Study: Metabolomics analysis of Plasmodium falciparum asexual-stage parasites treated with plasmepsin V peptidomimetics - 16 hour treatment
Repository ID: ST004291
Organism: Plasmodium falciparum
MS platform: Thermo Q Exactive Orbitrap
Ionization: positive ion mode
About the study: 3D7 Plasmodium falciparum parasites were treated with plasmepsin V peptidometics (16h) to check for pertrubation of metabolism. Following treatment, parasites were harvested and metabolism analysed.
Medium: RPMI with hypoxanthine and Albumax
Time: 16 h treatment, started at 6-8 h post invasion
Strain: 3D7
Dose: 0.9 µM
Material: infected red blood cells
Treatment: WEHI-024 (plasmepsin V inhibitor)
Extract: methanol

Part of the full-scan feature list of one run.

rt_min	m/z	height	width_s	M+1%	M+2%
0.12	340.203	3.9e4	13	-	-
0.16	1032.750	5.5e4	7	-	-
0.16	227.151	3.5e4	10	-	-
0.20	340.341	3.9e4	13	-	-
0.21	1147.733	5.6e4	5	-	-
0.21	499.828	3.8e4	7	-	-
0.25	453.409	5.5e4	15	-	-
0.25	340.179	3.9e4	14	-	-
0.26	128.969	5.6e4	6	-	-
0.26	227.213	4.4e4	10	-	-
0.28	128.963	4.1e4	10	-	-
0.36	128.969	6.7e4	6	-	-
0.36	340.327	5.9e4	12	-	-
0.38	128.940	3.9e4	6	-	-
0.41	1011.266	3.7e4	7	-	-
0.41	759.819	3.7e4	7	-	-
0.41	916.291	3.7e4	7	-	-
0.44	128.972	6.6e4	9	-	-
0.44	128.933	3.7e4	4	-	-
0.46	760.790	4.1e4	18	-	-
0.49	343.305	5.5e4	18	-	-
0.49	844.773	4.1e4	5	-	-
0.50	633.849	3.9e4	16	-	-
0.52	1158.718	4.9e4	41	-	-
0.54	128.936	5.1e4	25	-	-
0.55	340.180	4.6e4	10	-	-
0.58	128.943	4.3e4	12	-	-
0.58	969.775	4.2e4	9	-	-
0.62	128.963	4.8e4	13	-	-
0.63	340.326	4.1e4	7	-	-
0.63	833.782	3.6e4	10	-	-
0.65	453.277	5.3e4	18	-	-
0.66	1179.725	5.0e4	8	-	-
0.66	128.972	4.3e4	11	-	-
0.71	227.152	4.0e4	18	-	-
0.73	528.855	4.3e4	4	-	-
0.73	340.191	3.7e4	12	-	-
0.74	780.799	5.7e4	13	-	-
0.76	251.164	5.8e4	5	-	-
0.79	675.338	3.8e4	9	-	-
0.79	1053.757	3.6e4	6	-	-
0.81	843.801	4.9e4	8	-	-
0.82	466.843	5.9e4	9	-	-
0.84	128.944	4.1e4	13	-	-
0.86	1273.705	4.3e4	9	-	-
0.89	128.963	4.5e4	15	-	-
0.92	130.966	9.4e4	14	-	-
0.92	475.872	4.6e4	23	-	-
0.92	422.890	4.1e4	7	-	-
0.92	128.941	4.0e4	6	-	-
0.92	256.059	3.9e4	8	-	-
0.94	499.827	3.9e4	14	-	-
0.95	340.329	4.8e4	17	-	-
0.95	664.348	4.0e4	24	-	-
0.95	227.213	3.5e4	12	-	-
0.97	1179.721	3.8e4	8	-	-
1.00	749.798	4.3e4	9	-	-
1.00	227.152	4.2e4	25	-	-
1.03	128.970	5.1e4	26	-	-
1.05	128.963	4.4e4	7	-	-
1.05	212.033	3.6e4	7	-	-
1.05	226.180	3.5e4	13	-	-
1.06	227.199	4.9e4	10	-	-
1.08	1273.706	4.1e4	6	-	-
1.10	128.935	6.3e4	4	-	-
1.10	1011.766	4.3e4	23	-	-
1.11	128.943	5.4e4	7	-	-
1.11	539.846	4.0e4	17	-	-
1.11	497.855	3.8e4	19	-	-
1.13	495.882	4.7e4	8	-	-
1.13	1262.709	4.5e4	6	-	-
1.14	124.087	3.7e4	5	-	-
1.14	959.754	3.7e4	7	-	-
1.18	1200.715	3.8e4	12	-	-
1.21	381.904	3.7e4	7	-	-
1.21	833.782	3.6e4	6	-	-
1.21	1000.274	3.6e4	29	-	-
1.22	832.311	5.3e4	11	-	-
1.22	128.962	4.4e4	19	-	-
1.22	227.213	3.8e4	9	-	-
1.22	340.326	3.7e4	12	-	-
1.24	343.306	5.5e4	14	-	-
1.24	348.773	3.5e4	5	-	-
1.26	1147.729	4.4e4	13	-	-
1.26	864.784	4.2e4	12	-	-
1.27	128.943	4.7e4	13	-	-
1.27	453.277	4.5e4	12	-	-
1.27	389.811	3.5e4	7	-	-
1.30	1242.700	4.1e4	9	-	-
1.32	340.191	6.5e4	10	-	-
1.34	1273.704	4.6e4	10	-	-
1.34	297.921	3.9e4	37	-	-
1.35	128.938	6.3e4	8	-	-
1.35	128.963	5.2e4	25	-	-
1.35	453.409	5.1e4	8	-	-
1.35	843.802	3.9e4	6	-	-
1.37	128.971	7.6e4	8	-	-
1.37	340.337	7.4e4	4	49	-
1.37	227.218	5.6e4	6	-	-
1.37	227.139	5.1e4	8	-	-
